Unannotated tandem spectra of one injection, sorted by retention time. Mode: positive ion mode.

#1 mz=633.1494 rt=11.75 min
633.154:1.00 | 631.444:0.11 | 631.168:0.09 | 629.474:0.08 | 473.761:0.06 | 473.204:0.08 | 448.119:0.08 | 432.252:0.08 | 424.300:0.08 | 395.246:0.09 | 372.092:0.09 | 360.026:0.07 | 309.124:0.07 | 299.076:0.08 | 297.078:0.12 | 294.146:0.07 | 285.189:0.07 | 283.028:0.06 | 281.050:0.10 | 268.019:0.07 | 241.054:0.09 | 231.102:0.06 | 224.066:0.09 | 195.107:0.12 | 184.072:0.15 | 169.086:0.07 | 142.968:0.06 | 89.064:0.06

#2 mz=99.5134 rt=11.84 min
98.008:0.18 | 97.011:1.00 | 89.001:0.19 | 88.006:0.30 | 83.996:0.12 | 80.000:0.17 | 78.999:0.16

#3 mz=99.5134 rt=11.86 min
98.005:0.16 | 97.011:1.00 | 89.001:0.17 | 88.004:0.52

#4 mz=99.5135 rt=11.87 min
98.007:0.35 | 97.011:1.00 | 89.005:0.23 | 88.006:0.51 | 79.999:0.11

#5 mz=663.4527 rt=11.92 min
663.453:0.94 | 661.372:0.08 | 630.475:0.12 | 608.394:0.15 | 607.395:0.21 | 554.675:0.09 | 551.334:0.27 | 497.276:0.15 | 496.263:0.16 | 495.267:1.00 | 440.204:0.30 | 439.205:0.77 | 435.231:0.09 | 384.144:0.17 | 383.146:0.44 | 328.080:0.12 | 327.076:0.64 | 311.298:0.10 | 293.078:0.08 | 251.046:0.14 | 199.023:0.09 | 194.119:0.10 | 184.076:0.31 | 135.118:0.08 | 121.061:0.09 | 121.016:0.09 | 101.063:0.11 | 85.105:0.10

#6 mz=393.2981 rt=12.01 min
393.293:1.00 | 391.305:0.09 | 388.131:0.05 | 379.323:0.07 | 361.163:0.06 | 359.157:0.04 | 352.078:0.10 | 349.196:0.05 | 335.178:0.07 | 334.193:0.08 | 331.221:0.08 | 291.139:0.13 | 271.108:0.14 | 262.253:0.17 | 256.121:0.05 | 203.101:0.06 | 194.084:0.10 | 184.071:0.11 | 174.008:0.06 | 169.088:0.09 | 167.034:0.10 | 165.093:0.06 | 161.134:0.09 | 149.026:0.24 | 145.100:0.07 | 142.124:0.10 | 137.133:0.11 | 123.040:0.10

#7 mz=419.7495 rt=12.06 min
363.161:0.26 | 362.169:0.11 | 361.167:0.42 | 359.170:0.15 | 358.175:0.26 | 264.060:0.12 | 263.058:0.23 | 236.029:0.11 | 229.035:0.19 | 224.031:0.11 | 223.027:0.22 | 203.023:0.23 | 191.036:0.16 | 191.001:0.17 | 187.006:0.11 | 185.011:0.11 | 184.074:1.00 | 181.022:0.16 | 177.020:0.11 | 169.017:0.11 | 166.998:0.12 | 164.016:0.13 | 163.017:0.58 | 155.004:0.11 | 140.985:0.17 | 131.003:0.12 | 125.002:0.11 | 86.097:0.58

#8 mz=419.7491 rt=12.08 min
363.163:0.51 | 361.168:0.79 | 358.171:0.43 | 253.037:0.18 | 229.042:0.26 | 225.025:0.22 | 224.035:0.18 | 209.082:0.18 | 207.070:0.20 | 205.015:0.18 | 203.023:0.23 | 193.052:0.17 | 191.008:0.25 | 185.011:0.36 | 184.074:0.99 | 181.017:0.17 | 172.995:0.18 | 170.999:0.19 | 169.000:0.18 | 164.998:0.17 | 163.017:0.31 | 157.016:0.24 | 154.999:0.30 | 152.997:0.16 | 143.001:0.18 | 140.985:0.20 | 125.000:0.99 | 86.097:1.00

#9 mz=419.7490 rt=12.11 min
363.167:0.13 | 361.169:0.44 | 359.172:0.18 | 358.170:0.20 | 225.040:0.12 | 223.026:0.12 | 213.025:0.11 | 211.037:0.10 | 201.008:0.11 | 194.999:0.12 | 189.006:0.10 | 184.074:1.00 | 183.031:0.17 | 181.023:0.19 | 170.000:0.13 | 168.981:0.11 | 167.005:0.11 | 166.064:0.17 | 164.996:0.14 | 163.017:0.33 | 157.018:0.13 | 155.000:0.12 | 152.990:0.14 | 143.001:0.11 | 140.985:0.18 | 132.998:0.12 | 125.003:0.46 | 86.098:0.32

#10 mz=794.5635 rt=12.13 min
792.595:0.07 | 783.575:0.06 | 782.564:0.12 | 611.462:0.04 | 185.079:0.08 | 184.074:1.00 | 125.002:0.06 | 86.097:0.05

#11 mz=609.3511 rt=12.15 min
609.355:1.00 | 607.323:0.14 | 606.508:0.03 | 563.360:0.03 | 423.228:0.04 | 373.367:0.04 | 371.094:0.04 | 359.192:0.03 | 358.166:0.03 | 326.272:0.04 | 288.951:0.03 | 279.118:0.03 | 270.949:0.03 | 266.996:0.04 | 265.112:0.04 | 262.945:0.03 | 251.126:0.04 | 231.984:0.04 | 195.100:0.06 | 184.074:0.10 | 181.026:0.05 | 164.017:0.04 | 156.036:0.03 | 137.058:0.04 | 135.079:0.03 | 125.007:0.05 | 118.088:0.04 | 97.101:0.03

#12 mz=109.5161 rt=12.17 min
107.014:0.09 | 106.015:0.12 | 98.960:0.06 | 98.003:0.26 | 97.010:0.38 | 96.014:0.08 | 88.005:1.00 | 86.009:0.08 | 83.998:0.08 | 79.000:0.17

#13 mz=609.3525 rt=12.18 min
609.351:1.00 | 607.549:0.05 | 607.394:0.07 | 607.323:0.09 | 607.066:0.04 | 588.942:0.04 | 553.440:0.03 | 491.812:0.04 | 387.176:0.03 | 365.153:0.05 | 323.308:0.05 | 281.063:0.03 | 235.094:0.04 | 233.076:0.03 | 228.028:0.04 | 227.094:0.04 | 227.025:0.03 | 225.041:0.07 | 222.083:0.04 | 221.133:0.04 | 210.084:0.03 | 184.078:0.05 | 179.180:0.03 | 157.004:0.03 | 140.045:0.04 | 127.149:0.05 | 97.072:0.03 | 87.046:0.04

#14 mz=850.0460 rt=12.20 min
850.036:0.22 | 846.481:0.07 | 809.003:0.17 | 807.998:1.00 | 782.563:0.05 | 732.555:0.06 | 693.988:0.09 | 676.974:0.06 | 627.975:0.05 | 617.471:0.06 | 563.970:0.07 | 479.333:0.05 | 451.935:0.05 | 442.001:0.05 | 430.111:0.06 | 372.107:0.05 | 371.122:0.09 | 367.211:0.07 | 355.065:0.05 | 349.994:0.04 | 337.942:0.04 | 299.927:0.04 | 283.269:0.05 | 245.007:0.04 | 193.087:0.05 | 184.072:0.42 | 149.044:0.06 | 86.097:0.04

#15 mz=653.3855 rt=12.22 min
653.389:1.00 | 651.456:0.05 | 651.423:0.04 | 650.431:0.06 | 630.838:0.04 | 620.672:0.05 | 607.396:0.03 | 582.284:0.04 | 479.335:0.04 | 478.329:0.04 | 378.249:0.04 | 361.195:0.03 | 331.135:0.03 | 325.159:0.04 | 313.117:0.03 | 257.022:0.03 | 233.187:0.03 | 201.128:0.03 | 187.041:0.03 | 185.081:0.05 | 184.074:0.21 | 171.016:0.04 | 155.075:0.03 | 143.105:0.05 | 137.005:0.03 | 125.003:0.07 | 103.078:0.07 | 93.072:0.03

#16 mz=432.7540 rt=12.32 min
393.294:0.13 | 384.187:0.13 | 363.164:0.13 | 361.172:0.21 | 288.141:0.12 | 247.093:0.13 | 225.043:0.11 | 213.044:0.13 | 204.023:0.11 | 203.003:0.11 | 197.042:0.18 | 194.994:0.12 | 189.007:0.19 | 184.074:1.00 | 181.053:0.11 | 181.028:0.18 | 179.002:0.19 | 166.060:0.11 | 163.014:0.32 | 155.993:0.15 | 153.993:0.16 | 153.022:0.12 | 152.989:0.11 | 140.983:0.13 | 125.001:0.21 | 87.101:0.15 | 86.097:0.49 | 85.101:0.11

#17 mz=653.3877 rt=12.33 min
653.386:1.00 | 651.415:0.08 | 650.434:0.08 | 633.236:0.02 | 591.159:0.03 | 587.268:0.03 | 567.320:0.03 | 520.376:0.02 | 499.235:0.02 | 489.086:0.03 | 465.271:0.03 | 375.989:0.03 | 313.153:0.02 | 295.997:0.02 | 291.158:0.03 | 286.016:0.02 | 223.097:0.03 | 221.152:0.03 | 207.104:0.03 | 184.072:0.10 | 176.994:0.03 | 170.060:0.05 | 159.160:0.03 | 155.079:0.04 | 155.035:0.02 | 123.082:0.04 | 117.091:0.03 | 83.089:0.03

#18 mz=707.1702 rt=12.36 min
707.169:1.00 | 705.449:0.03 | 664.080:0.03 | 579.985:0.03 | 447.117:0.03 | 446.129:0.03 | 432.091:0.03 | 431.095:0.04 | 379.312:0.03 | 373.098:0.09 | 372.110:0.03 | 371.099:0.09 | 360.030:0.04 | 357.074:0.03 | 356.069:0.03 | 299.062:0.05 | 285.017:0.05 | 283.050:0.03 | 282.052:0.03 | 268.995:0.03 | 267.998:0.03 | 226.044:0.04 | 225.066:0.05 | 225.045:0.04 | 224.069:0.03 | 223.063:0.06 | 185.078:0.07 | 184.074:0.40

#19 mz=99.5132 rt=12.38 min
98.002:0.06 | 97.112:0.07 | 97.010:1.00 | 89.003:0.38 | 88.004:0.38

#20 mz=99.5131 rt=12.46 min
98.006:0.11 | 97.011:0.67 | 93.999:0.15 | 88.006:1.00 | 79.001:0.18

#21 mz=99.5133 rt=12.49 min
98.008:0.78 | 97.011:1.00 | 93.004:0.14 | 89.004:0.29 | 88.006:0.89 | 82.066:0.10

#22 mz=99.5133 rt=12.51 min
98.008:0.40 | 97.987:0.07 | 97.010:1.00 | 93.001:0.15 | 89.008:0.21 | 88.005:0.32 | 85.931:0.06 | 83.086:0.09 | 79.000:0.11

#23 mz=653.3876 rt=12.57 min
653.386:1.00 | 651.437:0.03 | 650.435:0.14 | 634.494:0.04 | 608.402:0.03 | 466.286:0.02 | 408.767:0.02 | 403.232:0.02 | 394.204:0.03 | 372.146:0.02 | 311.292:0.03 | 309.182:0.03 | 299.307:0.02 | 281.297:0.03 | 273.136:0.03 | 264.267:0.03 | 257.137:0.03 | 249.157:0.03 | 239.078:0.03 | 219.155:0.03 | 184.073:0.20 | 166.063:0.02 | 141.126:0.02 | 139.075:0.02 | 137.006:0.03 | 118.087:0.05 | 101.061:0.04 | 85.101:0.02

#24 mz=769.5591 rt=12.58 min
759.569:0.11 | 758.568:0.18 | 185.076:0.05 | 184.074:1.00 | 125.000:0.06

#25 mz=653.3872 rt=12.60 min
653.392:1.00 | 651.441:0.05 | 650.416:0.03 | 650.347:0.03 | 606.979:0.03 | 566.559:0.03 | 391.299:0.04 | 377.201:0.03 | 375.156:0.03 | 356.158:0.04 | 320.244:0.03 | 311.180:0.03 | 281.310:0.03 | 279.185:0.03 | 271.158:0.05 | 257.140:0.03 | 237.107:0.04 | 227.086:0.03 | 215.054:0.03 | 202.093:0.03 | 199.092:0.03 | 185.077:0.06 | 184.072:0.28 | 163.147:0.04 | 157.010:0.03 | 155.033:0.03 | 118.088:0.04 | 97.065:0.03

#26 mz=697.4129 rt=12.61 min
697.412:1.00 | 695.396:0.04 | 694.613:0.03 | 693.613:0.07 | 677.611:0.08 | 677.501:0.04 | 676.632:0.04 | 651.398:0.03 | 561.516:0.04 | 509.434:0.03 | 464.217:0.03 | 417.184:0.03 | 397.421:0.03 | 379.184:0.04 | 360.328:0.03 | 359.170:0.04 | 305.136:0.04 | 271.033:0.03 | 266.998:0.03 | 237.015:0.04 | 229.067:0.03 | 185.081:0.03 | 184.072:0.06 | 183.099:0.03 | 183.061:0.03 | 181.074:0.03 | 158.079:0.03 | 86.094:0.03

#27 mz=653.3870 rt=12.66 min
653.388:1.00 | 651.460:0.07 | 650.444:0.15 | 637.536:0.03 | 631.420:0.03 | 608.395:0.02 | 501.274:0.03 | 415.104:0.02 | 395.236:0.04 | 394.296:0.03 | 353.162:0.03 | 351.150:0.03 | 331.138:0.02 | 329.247:0.02 | 310.310:0.03 | 302.133:0.02 | 284.113:0.04 | 282.282:0.05 | 226.046:0.03 | 220.058:0.03 | 207.031:0.03 | 193.093:0.04 | 185.075:0.02 | 184.073:0.23 | 164.076:0.02 | 139.006:0.03 | 118.085:0.03 | 113.059:0.03

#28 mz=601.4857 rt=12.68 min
601.493:1.00 | 599.424:0.08 | 599.321:0.09 | 598.880:0.07 | 598.276:0.10 | 557.502:0.12 | 281.107:0.08 | 240.284:0.09 | 229.001:0.21 | 217.013:0.07 | 215.003:0.10 | 214.986:0.10 | 213.007:0.16 | 211.993:0.10 | 210.995:0.18 | 200.989:0.07 | 198.996:0.22 | 197.013:0.42 | 196.973:0.23 | 194.999:0.18 | 181.999:0.09 | 181.982:0.12 | 180.983:0.26 | 180.003:0.26 | 179.001:0.50 | 165.988:0.12 | 164.986:0.18 | 123.081:0.07

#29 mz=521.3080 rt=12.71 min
521.309:1.00 | 519.371:0.07 | 519.249:0.06 | 518.478:0.04 | 507.434:0.03 | 498.396:0.03 | 470.058:0.03 | 463.260:0.03 | 445.926:0.03 | 391.281:0.04 | 385.148:0.03 | 381.341:0.04 | 341.024:0.04 | 333.857:0.03 | 329.153:0.03 | 225.104:0.03 | 223.089:0.03 | 223.061:0.05 | 203.065:0.04 | 182.127:0.04 | 182.086:0.05 | 181.084:0.04 | 155.035:0.03 | 141.128:0.08 | 125.016:0.03 | 98.063:0.05 | 97.101:0.04 | 83.090:0.04

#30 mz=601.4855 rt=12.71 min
601.483:1.00 | 557.500:0.06 | 435.279:0.07 | 356.987:0.05 | 281.106:0.08 | 267.086:0.05 | 249.078:0.12 | 233.015:0.05 | 231.004:0.06 | 230.986:0.08 | 229.002:0.16 | 217.122:0.06 | 214.988:0.18 | 213.010:0.18 | 211.990:0.09 | 210.992:0.12 | 205.080:0.05 | 199.008:0.05 | 197.012:0.13 | 196.975:0.11 | 194.996:0.23 | 184.074:0.06 | 182.999:0.05 | 181.000:0.14 | 180.006:0.10 | 179.001:0.22 | 164.985:0.23 | 101.967:0.07

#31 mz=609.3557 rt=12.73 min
609.356:1.00 | 607.570:0.02 | 607.378:0.04 | 607.321:0.05 | 605.831:0.02 | 592.509:0.02 | 482.441:0.02 | 478.351:0.02 | 430.093:0.02 | 371.104:0.02 | 355.069:0.03 | 351.178:0.02 | 336.150:0.02 | 334.185:0.02 | 322.138:0.02 | 313.164:0.02 | 285.010:0.02 | 272.081:0.02 | 264.168:0.02 | 209.117:0.03 | 199.097:0.02 | 199.057:0.04 | 197.112:0.02 | 173.105:0.02 | 163.018:0.02 | 155.071:0.03 | 99.117:0.02 | 83.085:0.02

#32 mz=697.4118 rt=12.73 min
697.411:1.00 | 695.611:0.04 | 695.539:0.03 | 695.458:0.04 | 694.610:0.04 | 694.495:0.03 | 693.648:0.03 | 693.607:0.04 | 682.577:0.02 | 678.577:0.04 | 626.325:0.03 | 561.541:0.04 | 440.313:0.02 | 389.208:0.02 | 355.078:0.03 | 319.702:0.03 | 309.307:0.02 | 309.165:0.04 | 282.282:0.02 | 271.127:0.03 | 264.268:0.04 | 222.136:0.02 | 184.071:0.05 | 179.180:0.02 | 123.050:0.03 | 117.091:0.03 | 115.961:0.02 | 99.046:0.02

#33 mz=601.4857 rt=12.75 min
601.487:1.00 | 599.542:0.10 | 557.509:0.12 | 429.294:0.06 | 351.747:0.05 | 349.202:0.06 | 267.089:0.10 | 249.083:0.13 | 229.999:0.14 | 229.001:0.29 | 213.007:0.28 | 210.991:0.10 | 199.013:0.07 | 198.989:0.12 | 198.010:0.07 | 197.014:0.18 | 196.976:0.17 | 194.995:0.22 | 193.989:0.06 | 182.959:0.06 | 180.984:0.21 | 180.004:0.11 | 179.000:0.51 | 164.987:0.14 | 133.087:0.06 | 124.092:0.05 | 111.113:0.05 | 110.103:0.05

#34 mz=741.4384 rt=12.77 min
741.438:1.00 | 739.657:0.04 | 737.550:0.04 | 708.563:0.04 | 667.158:0.04 | 630.323:0.04 | 603.530:0.05 | 529.441:0.03 | 507.238:0.04 | 504.122:0.04 | 433.296:0.06 | 429.081:0.05 | 396.240:0.04 | 359.031:0.04 | 299.069:0.08 | 286.877:0.05 | 281.050:0.03 | 268.010:0.03 | 256.977:0.03 | 239.092:0.05 | 195.098:0.03 | 185.077:0.04 | 184.073:0.76 | 172.108:0.03 | 125.131:0.03 | 125.001:0.07 | 121.065:0.03 | 117.093:0.05

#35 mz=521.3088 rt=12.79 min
521.311:1.00 | 519.367:0.04 | 518.470:0.03 | 495.284:0.04 | 433.263:0.03 | 402.342:0.02 | 376.141:0.02 | 339.155:0.02 | 299.087:0.04 | 292.154:0.02 | 279.155:0.04 | 277.208:0.03 | 275.005:0.03 | 271.224:0.03 | 270.313:0.03 | 253.117:0.03 | 243.084:0.02 | 239.089:0.03 | 213.114:0.03 | 203.991:0.02 | 173.120:0.02 | 170.059:0.03 | 167.113:0.03 | 151.006:0.02 | 147.072:0.03 | 137.056:0.02 | 111.079:0.02 | 82.925:0.06

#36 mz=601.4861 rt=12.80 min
601.485:1.00 | 599.287:0.05 | 557.504:0.05 | 281.107:0.11 | 269.086:0.05 | 267.093:0.05 | 249.134:0.05 | 230.005:0.08 | 229.003:0.11 | 223.096:0.05 | 214.986:0.11 | 214.002:0.09 | 213.005:0.21 | 210.992:0.12 | 210.118:0.07 | 198.989:0.07 | 198.004:0.07 | 197.015:0.23 | 196.969:0.10 | 194.996:0.27 | 182.978:0.05 | 180.981:0.18 | 179.001:0.27 | 177.119:0.06 | 164.986:0.22 | 162.969:0.06 | 162.081:0.05 | 121.098:0.05

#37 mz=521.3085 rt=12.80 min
521.309:1.00 | 474.475:0.03 | 449.220:0.03 | 447.224:0.03 | 433.345:0.03 | 409.186:0.03 | 392.167:0.02 | 351.211:0.04 | 349.237:0.03 | 345.149:0.03 | 328.301:0.03 | 300.056:0.04 | 295.284:0.04 | 281.139:0.03 | 275.090:0.03 | 251.057:0.04 | 249.143:0.03 | 195.103:0.03 | 165.093:0.03 | 163.111:0.03 | 123.045:0.08 | 119.961:0.02 | 113.129:0.03 | 103.037:0.02 | 99.079:0.02 | 99.047:0.02 | 98.062:0.03 | 96.088:0.03

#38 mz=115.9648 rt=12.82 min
115.966:1.00 | 100.040:0.09 | 99.082:0.10 | 97.067:0.08 | 92.956:0.11 | 75.057:0.14

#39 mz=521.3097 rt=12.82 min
521.305:1.00 | 519.290:0.04 | 518.503:0.02 | 507.256:0.02 | 501.726:0.02 | 461.157:0.03 | 448.212:0.02 | 419.019:0.02 | 405.269:0.02 | 378.335:0.02 | 376.170:0.02 | 337.160:0.03 | 335.174:0.04 | 332.201:0.02 | 311.180:0.02 | 301.051:0.03 | 299.068:0.03 | 298.352:0.04 | 285.130:0.02 | 281.294:0.02 | 275.172:0.03 | 237.113:0.02 | 233.031:0.03 | 207.029:0.05 | 165.073:0.02 | 137.059:0.04 | 97.065:0.07 | 95.009:0.02

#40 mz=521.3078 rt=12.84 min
521.310:1.00 | 519.292:0.04 | 518.332:0.05 | 511.832:0.03 | 502.338:0.03 | 478.329:0.12 | 455.281:0.03 | 410.182:0.03 | 400.947:0.03 | 398.772:0.03 | 374.243:0.03 | 364.212:0.03 | 357.969:0.03 | 355.157:0.03 | 319.157:0.03 | 309.134:0.03 | 299.064:0.06 | 251.200:0.03 | 243.104:0.04 | 241.084:0.04 | 238.950:0.03 | 207.023:0.03 | 169.079:0.03 | 165.127:0.04 | 160.129:0.03 | 147.121:0.03 | 109.101:0.03 | 97.067:0.03

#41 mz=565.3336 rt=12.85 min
565.336:1.00 | 563.396:0.05 | 563.259:0.02 | 562.393:0.04 | 504.361:0.03 | 454.199:0.02 | 453.225:0.02 | 348.127:0.02 | 327.331:0.04 | 311.316:0.04 | 310.312:0.29 | 309.329:0.15 | 299.308:0.05 | 295.121:0.03 | 284.265:0.03 | 283.282:0.05 | 282.281:0.22 | 270.078:0.02 | 250.893:0.02 | 224.114:0.02 | 221.118:0.02 | 214.086:0.02 | 184.076:0.03 | 180.977:0.03 | 166.127:0.02 | 155.067:0.03 | 148.025:0.02 | 121.062:0.03

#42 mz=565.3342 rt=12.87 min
565.336:1.00 | 563.353:0.03 | 563.305:0.03 | 562.398:0.02 | 551.561:0.02 | 499.954:0.02 | 495.654:0.02 | 493.242:0.02 | 484.978:0.03 | 417.178:0.02 | 327.335:0.04 | 326.091:0.02 | 319.189:0.02 | 311.311:0.06 | 310.309:0.22 | 309.324:0.04 | 299.304:0.06 | 285.105:0.03 | 283.283:0.04 | 282.276:0.18 | 281.294:0.04 | 280.264:0.02 | 279.129:0.03 | 235.093:0.02 | 229.794:0.02 | 211.055:0.02 | 184.075:0.02 | 125.002:0.03

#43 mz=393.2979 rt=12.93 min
393.301:1.00 | 391.257:0.13 | 391.211:0.32 | 391.174:0.25 | 357.335:0.14 | 352.404:0.11 | 337.156:0.12 | 337.077:0.12 | 333.099:0.11 | 322.268:0.13 | 291.119:0.13 | 265.104:0.16 | 245.073:0.12 | 224.098:0.15 | 221.113:0.20 | 216.099:0.15 | 195.959:0.12 | 162.903:0.12 | 162.033:0.11 | 155.067:0.14 | 154.055:0.12 | 153.092:0.12 | 153.022:0.13 | 126.141:0.17 | 124.047:0.11 | 115.038:0.11 | 109.066:0.11 | 95.050:0.11

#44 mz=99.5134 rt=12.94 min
98.009:0.35 | 97.011:0.99 | 93.006:0.11 | 89.003:0.16 | 88.006:1.00 | 79.997:0.08 | 79.001:0.28

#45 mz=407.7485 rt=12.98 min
407.752:0.33 | 339.166:0.44 | 338.171:0.32 | 337.167:1.00 | 334.176:0.16 | 256.030:0.11 | 241.058:0.11 | 239.057:0.14 | 225.041:0.41 | 223.062:0.11 | 200.999:0.15 | 199.024:0.12 | 191.001:0.19 | 189.006:0.45 | 185.014:0.20 | 184.985:0.13 | 184.073:0.62 | 181.024:0.13 | 174.991:0.13 | 167.012:0.12 | 166.064:0.11 | 163.016:0.38 | 160.977:0.11 | 156.960:0.12 | 153.993:0.11 | 137.135:0.13 | 125.001:0.34 | 86.097:0.29

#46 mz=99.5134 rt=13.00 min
98.008:0.49 | 97.011:1.00 | 96.987:0.06 | 93.004:0.04 | 92.991:0.05 | 92.948:0.07 | 89.004:0.11 | 88.005:0.56 | 84.995:0.06 | 83.999:0.05 | 79.997:0.05 | 79.001:0.44

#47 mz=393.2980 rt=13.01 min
393.300:1.00 | 391.204:0.07 | 388.787:0.06 | 380.320:0.04 | 379.319:0.07 | 359.305:0.04 | 345.254:0.04 | 339.245:0.04 | 335.180:0.03 | 317.290:0.04 | 312.786:0.04 | 307.148:0.04 | 291.160:0.04 | 279.063:0.04 | 277.174:0.07 | 239.100:0.03 | 231.167:0.03 | 231.095:0.05 | 209.077:0.04 | 205.087:0.04 | 202.999:0.04 | 190.897:0.04 | 185.020:0.05 | 184.072:0.08 | 179.076:0.04 | 139.936:0.04 | 123.041:0.04 | 107.083:0.06

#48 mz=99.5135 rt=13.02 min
98.007:0.35 | 97.009:0.76 | 89.003:0.14 | 88.005:1.00 | 83.999:0.12 | 79.999:0.20 | 78.999:0.30

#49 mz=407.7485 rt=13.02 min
407.750:0.27 | 406.212:0.09 | 341.163:0.10 | 340.164:0.13 | 339.165:0.27 | 338.167:0.30 | 337.170:1.00 | 335.157:0.11 | 334.174:0.08 | 227.038:0.11 | 225.043:0.13 | 199.007:0.12 | 195.066:0.12 | 191.001:0.17 | 189.007:0.23 | 187.010:0.10 | 184.074:0.33 | 182.996:0.10 | 181.027:0.10 | 176.984:0.10 | 170.993:0.20 | 167.038:0.10 | 166.999:0.14 | 163.015:0.36 | 156.996:0.10 | 151.007:0.09 | 125.000:0.37 | 86.098:0.38

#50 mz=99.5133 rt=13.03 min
98.006:0.25 | 97.010:1.00 | 93.956:0.05 | 93.005:0.07 | 89.001:0.17 | 88.005:0.41 | 85.940:0.05 | 84.995:0.04 | 79.000:0.12

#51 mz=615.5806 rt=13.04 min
615.578:1.00 | 613.754:0.04 | 613.454:0.02 | 612.374:0.05 | 612.271:0.02 | 587.815:0.04 | 561.748:0.02 | 550.837:0.03 | 513.455:0.02 | 510.275:0.03 | 384.184:0.03 | 335.180:0.02 | 325.153:0.02 | 307.314:0.02 | 285.140:0.02 | 271.270:0.03 | 225.075:0.03 | 209.084:0.03 | 206.128:0.02 | 186.102:0.03 | 184.072:0.03 | 163.099:0.03 | 160.963:0.02 | 140.069:0.02 | 125.016:0.02 | 121.064:0.02 | 114.070:0.02 | 107.084:0.02

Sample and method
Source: Mus musculus
Mass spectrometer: maXis 4G
Preparation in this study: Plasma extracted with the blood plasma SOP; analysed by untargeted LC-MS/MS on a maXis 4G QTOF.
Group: germ-free mouse
Dataset: Nobel twin study blood plasma
Keywords: blood, serum, twins, NAFLD, Cirrhosis
